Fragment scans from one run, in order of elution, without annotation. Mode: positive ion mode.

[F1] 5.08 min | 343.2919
mz,intensity
85.086,75
94.063,92
95.071,88
98.965,88
104.998,88
109.083,75
145.008,97
183.168,121
195.000,80
203.029,84
210.865,97
237.046,92
240.226,999
241.232,111

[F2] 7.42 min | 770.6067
mz,intensity
171.125,142
184.066,999
208.085,128
217.064,211
242.934,142
292.225,128
299.752,147
302.177,144
340.823,137
359.100,133
372.737,195
432.683,195
458.910,131
608.571,149

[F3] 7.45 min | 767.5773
mz,intensity
183.132,155
184.066,999
196.862,157
258.828,114
260.823,163
317.063,131
369.762,116
402.754,146
430.701,140
448.666,119
477.787,112
538.570,131
548.595,114
714.474,114

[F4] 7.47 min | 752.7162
mz,intensity
98.906,152
142.932,181
168.067,155
314.770,183
374.733,193
409.504,157
428.698,549
430.696,290
432.689,999
434.682,257
436.690,195
436.755,178
486.653,278
488.651,331

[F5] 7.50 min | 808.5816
mz,intensity
80.934,143
184.066,999
227.083,114
256.813,123
258.108,127
342.701,118
377.896,125
443.142,114
494.839,123
608.914,140
770.478,114
773.079,112
789.487,127
805.012,116

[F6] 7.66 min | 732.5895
mz,intensity
184.065,999
254.818,207
299.905,162
304.857,207
307.824,214
352.918,167
354.913,345
355.871,320
357.867,658
359.870,314
360.830,298
361.863,174
362.825,178
364.824,173

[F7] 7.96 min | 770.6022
mz,intensity
184.065,999
185.074,139
241.226,143
256.821,197
372.727,169
376.729,214
383.422,150
405.747,167
426.339,146
434.677,207
447.742,139
475.776,169
608.552,167
770.600,176

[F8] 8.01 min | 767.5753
mz,intensity
184.065,999
226.867,122
239.220,114
281.835,112
306.856,120
337.097,118
370.744,141
372.731,139
390.717,137
447.879,126
548.601,150
554.605,161
604.565,114
608.563,114

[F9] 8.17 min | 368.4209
mz,intensity
85.084,108
144.082,112
164.904,94
171.064,90
176.030,100
181.171,140
200.076,120
225.041,104
242.125,96
243.110,98
302.287,94
305.346,158
325.357,116
368.420,999

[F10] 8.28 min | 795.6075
mz,intensity
92.984,126
118.069,119
124.987,142
168.067,153
184.066,999
249.902,113
254.814,115
262.875,128
293.310,136
313.139,121
478.278,117
505.992,124
733.522,134
792.580,163

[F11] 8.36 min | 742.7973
mz,intensity
184.068,374
256.816,319
308.859,246
314.775,349
364.825,672
366.820,333
367.779,999
369.779,565
370.737,559
372.736,276
422.777,478
423.744,227
425.741,279
428.711,251

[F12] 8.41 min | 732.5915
mz,intensity
124.991,144
184.064,999
198.851,156
249.861,203
254.818,138
302.864,309
355.871,225
356.909,165
357.871,520
359.866,390
360.829,181
410.877,144
414.864,148
465.871,195

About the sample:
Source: Porites
Acquired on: maXis
Study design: Coral (Porites) samples were collected to allow 3D visualization of the coral metabolome.
Run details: material: coral tissue
Dataset: 3D Coral Metabolomics
